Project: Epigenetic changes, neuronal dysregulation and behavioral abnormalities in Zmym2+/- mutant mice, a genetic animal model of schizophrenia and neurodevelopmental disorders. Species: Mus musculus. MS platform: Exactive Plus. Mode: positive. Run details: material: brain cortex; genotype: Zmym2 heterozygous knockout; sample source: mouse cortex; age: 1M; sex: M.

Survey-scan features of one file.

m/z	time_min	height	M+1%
796.702	7.52	5.1e5	30
404.389	7.52	4.2e5	29
511.436	7.52	1.9e5	-
257.226	7.52	1.8e5	-
514.447	7.52	1.8e5	-
427.342	7.52	1.3e5	-
388.342	7.52	1.2e5	-
724.609	7.52	1.1e5	52
388.366	7.52	1.1e5	-
413.326	7.52	1.0e5	-
467.372	7.52	1.0e5	-
571.512	7.52	9.1e4	-
247.242	7.52	8.3e4	-
486.379	7.52	8.0e4	-
505.387	7.52	7.9e4	-
723.054	7.52	7.7e4	-
553.483	7.53	2.2e5	-
655.336	7.53	1.2e5	-
824.696	7.53	1.1e5	-
507.441	7.53	9.7e4	-
553.447	7.53	8.5e4	-
600.485	7.53	8.4e4	-
387.381	7.53	7.2e4	-
627.502	7.53	7.2e4	-
509.457	7.53	3.1e5	-
539.467	7.53	2.4e5	-
776.580	7.53	2.0e5	50
523.473	7.53	1.3e5	-
259.242	7.53	1.2e5	-
543.482	7.53	1.2e5	-
444.368	7.53	1.0e5	-
421.367	7.53	9.9e4	-
435.383	7.53	9.6e4	-
407.329	7.53	8.9e4	-
299.258	7.53	8.9e4	-
616.479	7.53	8.3e4	-
341.129	7.53	7.8e4	-
271.242	7.53	7.2e4	-
397.332	7.53	1.6e5	-
461.362	7.53	1.4e5	-
641.555	7.53	8.2e4	-
567.463	7.53	8.2e4	-
670.526	7.53	8.1e4	-
577.483	7.53	7.8e4	-
526.412	7.53	7.6e4	-
596.525	7.54	1.6e5	-
682.562	7.54	1.3e5	-
383.316	7.54	1.2e5	-
808.549	7.54	1.1e5	-
642.531	7.54	9.7e4	-
670.561	7.54	8.9e4	-
563.467	7.54	8.2e4	-
623.524	7.54	8.0e4	-
488.395	7.54	7.5e4	-
472.436	7.54	4.3e5	37
455.410	7.54	2.2e5	-
477.392	7.54	1.8e5	-
584.525	7.54	1.5e5	-
357.300	7.54	1.5e5	-
458.384	7.54	1.3e5	-
483.442	7.54	1.3e5	-
343.284	7.54	1.0e5	-
510.461	7.54	9.9e4	-
479.409	7.54	9.7e4	-
565.482	7.54	8.9e4	-
329.269	7.54	8.5e4	-
556.422	7.54	8.4e4	-
539.432	7.54	8.1e4	-
752.604	7.54	8.1e4	-
628.479	7.54	8.0e4	-
529.465	7.54	7.8e4	-
726.588	7.54	7.8e4	-
395.352	7.54	7.7e4	-
669.586	7.54	7.4e4	-
425.363	7.55	2.3e5	-
453.394	7.55	1.9e5	-
500.431	7.55	1.6e5	-
512.467	7.55	1.4e5	-
441.358	7.55	1.4e5	-
696.578	7.55	1.2e5	49
557.497	7.55	1.0e5	-
568.458	7.55	9.7e4	-
535.472	7.55	9.6e4	-
430.353	7.55	9.3e4	-
381.336	7.55	8.9e4	-
712.572	7.55	7.4e4	-
505.290	7.55	3.0e5	32
430.389	7.55	2.9e5	31
383.331	7.55	2.5e5	29
570.509	7.55	2.2e5	-
612.520	7.55	1.9e5	-
542.442	7.55	1.5e5	-
455.373	7.55	1.3e5	-
624.521	7.55	1.2e5	-
486.415	7.55	1.2e5	-
414.367	7.55	1.2e5	-
626.500	7.55	1.1e5	-
722.554	7.55	1.0e5	-
537.452	7.55	1.0e5	-
491.446	7.55	8.9e4	-
724.573	7.55	8.2e4	-
628.516	7.55	8.2e4	58
449.399	7.55	8.1e4	-
684.541	7.55	7.7e4	-
694.598	7.55	7.6e4	-
595.494	7.55	7.4e4	-
367.336	7.55	7.3e4	-
581.478	7.55	7.2e4	-
567.499	7.56	2.3e5	-
439.379	7.56	2.1e5	-
467.410	7.56	1.9e5	27
385.347	7.56	1.9e5	41
556.459	7.56	1.7e5	-
654.566	7.56	1.6e5	44
528.463	7.56	1.6e5	-
528.427	7.56	1.5e5	35
327.290	7.56	1.4e5	-
469.389	7.56	1.3e5	-
640.515	7.56	1.2e5	53
472.401	7.56	1.2e5	-
514.411	7.56	1.2e5	48
283.263	7.56	1.0e5	-
638.536	7.56	9.6e4	-
463.415	7.56	9.4e4	-
432.885	7.56	9.3e4	-
652.551	7.56	9.0e4	-
627.539	7.56	8.3e4	-
666.567	7.56	8.1e4	-
738.588	7.56	7.9e4	-
698.557	7.56	7.9e4	-
668.510	7.56	7.6e4	-
281.248	7.56	7.3e4	-
680.583	7.56	7.2e4	-
582.510	7.56	1.6e5	-
256.264	7.56	1.2e5	-
654.532	7.56	1.1e5	-
593.514	7.56	7.6e4	-
556.494	7.57	2.2e5	-
598.505	7.57	2.2e5	-
416.374	7.57	1.7e5	-
526.483	7.57	1.3e5	-
668.547	7.57	1.3e5	-
682.597	7.57	1.0e5	-
551.468	7.57	1.0e5	-
272.259	7.57	7.8e4	-
331.340	7.57	7.4e4	-
542.406	7.57	7.3e4	-
581.515	7.57	1.2e5	-
429.373	7.57	7.2e4	-
524.568	7.57	1.0e5	-
575.466	7.57	8.0e4	-
668.582	7.58	1.4e5	-
332.288	7.58	1.3e5	-
624.556	7.58	1.0e5	-
738.625	7.58	9.5e4	-
561.450	7.58	9.0e4	-
598.541	7.58	8.5e4	-
750.563	7.58	7.9e4	-
359.316	7.58	5.5e5	-
234.950	7.58	9.9e4	-
571.476	7.58	7.4e4	-
376.342	7.59	2.8e5	-
642.211	7.59	2.0e5	53
355.284	7.59	1.1e5	-
553.390	7.59	4.6e5	32
918.988	7.59	2.0e5	-
442.404	7.59	1.3e5	-
302.938	7.60	1.1e5	-
243.942	7.60	8.2e4	-
562.451	7.61	1.6e5	-
270.978	7.61	1.3e5	-
568.529	7.61	8.8e4	-
405.373	7.61	8.5e4	-
516.426	7.61	4.8e5	35
657.235	7.61	3.1e5	32
940.467	7.61	1.5e5	95
589.481	7.61	8.2e4	-
918.486	7.61	1.7e5	70
521.382	7.61	1.2e5	-
530.442	7.62	7.8e4	-
500.468	7.62	1.0e5	-
453.430	7.63	9.0e4	-
288.922	7.63	9.0e4	-
459.423	7.63	7.4e4	-
569.385	7.64	7.3e5	37
486.452	7.64	3.0e5	34
444.405	7.64	2.6e5	32
578.445	7.64	2.5e5	28
446.421	7.64	2.4e5	29
429.395	7.64	1.9e5	-
547.402	7.64	1.4e5	-
427.379	7.64	5.9e5	23
451.376	7.64	5.0e5	28
399.384	7.64	7.7e4	-
449.361	7.65	2.3e5	-
409.383	7.65	1.2e5	43
444.420	7.65	7.7e4	-
491.408	7.65	1.9e5	39
449.376	7.65	8.0e4	-
456.404	7.67	1.6e5	31
